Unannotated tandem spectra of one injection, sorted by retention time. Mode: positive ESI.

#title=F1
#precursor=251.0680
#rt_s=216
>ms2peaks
pic 251.068 intensité 1000
pic 100.046 intensité 78
pic 187.147 intensité 71
pic 121.103 intensité 67
pic 159.116 intensité 67
pic 209.159 intensité 60
pic 144.099 intensité 58
pic 120.050 intensité 53
pic 116.062 intensité 49
pic 233.197 intensité 49
pic 129.068 intensité 48
pic 205.161 intensité 45
pic 177.127 intensité 43
pic 125.093 intensité 42

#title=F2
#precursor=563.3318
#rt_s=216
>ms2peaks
pic 563.333 intensité 1000
pic 207.064 intensité 187
pic 177.054 intensité 185
pic 338.134 intensité 172
pic 127.040 intensité 125
pic 160.076 intensité 115
pic 205.122 intensité 111
pic 175.038 intensité 109
pic 125.060 intensité 94
pic 145.104 intensité 85
pic 318.100 intensité 84
pic 173.095 intensité 81
pic 561.176 intensité 77
pic 233.119 intensité 69

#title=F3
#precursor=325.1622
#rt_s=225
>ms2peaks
pic 325.162 intensité 1000
pic 239.071 intensité 83
pic 297.111 intensité 75
pic 285.111 intensité 71
pic 271.098 intensité 70
pic 303.153 intensité 63
pic 241.050 intensité 42
pic 243.063 intensité 35
pic 259.098 intensité 30
pic 255.067 intensité 28
pic 253.086 intensité 27
pic 281.112 intensité 24
pic 281.175 intensité 24
pic 265.120 intensité 23

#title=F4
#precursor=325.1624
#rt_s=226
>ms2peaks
pic 325.162 intensité 1000
pic 285.115 intensité 244
pic 271.098 intensité 174
pic 297.109 intensité 166
pic 239.068 intensité 153
pic 217.050 intensité 99
pic 183.080 intensité 87
pic 259.098 intensité 83
pic 241.047 intensité 80
pic 323.152 intensité 80
pic 243.068 intensité 78
pic 123.118 intensité 63
pic 203.037 intensité 51
pic 323.182 intensité 47

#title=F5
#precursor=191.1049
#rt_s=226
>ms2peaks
pic 191.106 intensité 1000
pic 134.064 intensité 278
pic 149.016 intensité 90
pic 136.119 intensité 86
pic 189.076 intensité 76
pic 135.044 intensité 60
pic 182.022 intensité 60
pic 128.060 intensité 57
pic 133.101 intensité 55
pic 116.051 intensité 52
pic 131.088 intensité 52
pic 122.048 intensité 48
pic 147.064 intensité 48
pic 179.216 intensité 45

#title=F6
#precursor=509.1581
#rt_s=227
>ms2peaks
pic 281.078 intensité 1000
pic 251.070 intensité 451
pic 507.216 intensité 431
pic 282.084 intensité 284
pic 165.090 intensité 224
pic 299.089 intensité 204
pic 289.053 intensité 179
pic 252.074 intensité 102
pic 265.079 intensité 95
pic 260.122 intensité 83
pic 489.198 intensité 81
pic 237.118 intensité 68
pic 247.132 intensité 68
pic 249.068 intensité 65

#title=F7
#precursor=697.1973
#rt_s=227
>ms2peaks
pic 391.103 intensité 1000
pic 361.054 intensité 161
pic 392.105 intensité 156
pic 333.065 intensité 122
pic 145.051 intensité 60
pic 697.197 intensité 59
pic 393.106 intensité 54
pic 177.056 intensité 48
pic 376.073 intensité 43
pic 85.028 intensité 42
pic 127.040 intensité 35
pic 325.105 intensité 31
pic 109.029 intensité 30
pic 318.035 intensité 30

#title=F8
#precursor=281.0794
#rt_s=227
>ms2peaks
pic 233.123 intensité 1000
pic 246.131 intensité 703
pic 194.173 intensité 672
pic 169.093 intensité 656
pic 234.088 intensité 656
pic 157.092 intensité 625
pic 202.758 intensité 609
pic 270.086 intensité 547
pic 147.081 intensité 531
pic 147.107 intensité 531
pic 183.069 intensité 515
pic 223.144 intensité 500
pic 265.148 intensité 484
pic 145.100 intensité 469

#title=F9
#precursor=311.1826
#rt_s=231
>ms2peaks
pic 311.182 intensité 1000
pic 134.059 intensité 156
pic 173.015 intensité 107
pic 133.102 intensité 79
pic 282.144 intensité 75
pic 215.043 intensité 69
pic 184.979 intensité 66
pic 149.097 intensité 65
pic 309.222 intensité 56
pic 243.098 intensité 52
pic 173.134 intensité 50
pic 188.081 intensité 50
pic 245.084 intensité 50
pic 135.116 intensité 49

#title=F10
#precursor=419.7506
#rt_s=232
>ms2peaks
pic 419.751 intensité 1000
pic 346.216 intensité 626
pic 363.208 intensité 559
pic 405.752 intensité 556
pic 297.690 intensité 520
pic 371.223 intensité 342
pic 346.717 intensité 214
pic 217.134 intensité 192
pic 241.148 intensité 170
pic 86.096 intensité 158
pic 406.253 intensité 140
pic 347.219 intensité 130
pic 371.726 intensité 126
pic 211.148 intensité 125

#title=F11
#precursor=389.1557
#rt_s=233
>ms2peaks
pic 389.155 intensité 1000
pic 130.065 intensité 206
pic 325.122 intensité 48
pic 361.675 intensité 42
pic 353.187 intensité 39
pic 307.106 intensité 33
pic 135.119 intensité 31
pic 170.060 intensité 29
pic 131.067 intensité 24
pic 149.103 intensité 24
pic 107.085 intensité 23
pic 249.191 intensité 23
pic 105.073 intensité 22
pic 137.058 intensité 22

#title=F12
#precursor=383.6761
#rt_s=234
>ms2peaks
pic 383.676 intensité 1000
pic 374.670 intensité 169
pic 313.147 intensité 94
pic 368.672 intensité 81
pic 375.174 intensité 66
pic 298.128 intensité 39
pic 360.681 intensité 34
pic 369.170 intensité 33
pic 312.143 intensité 30
pic 326.161 intensité 28
pic 340.153 intensité 26
pic 302.148 intensité 24
pic 375.674 intensité 23
pic 192.095 intensité 23

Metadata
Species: Citrus sinensis
MS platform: maXis 4G
Study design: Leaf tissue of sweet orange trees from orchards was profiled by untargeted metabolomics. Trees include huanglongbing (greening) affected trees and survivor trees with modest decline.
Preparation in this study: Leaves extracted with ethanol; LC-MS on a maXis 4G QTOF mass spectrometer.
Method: maXis 4G LC-MS
Extract: ethanol
Material: leaf
Data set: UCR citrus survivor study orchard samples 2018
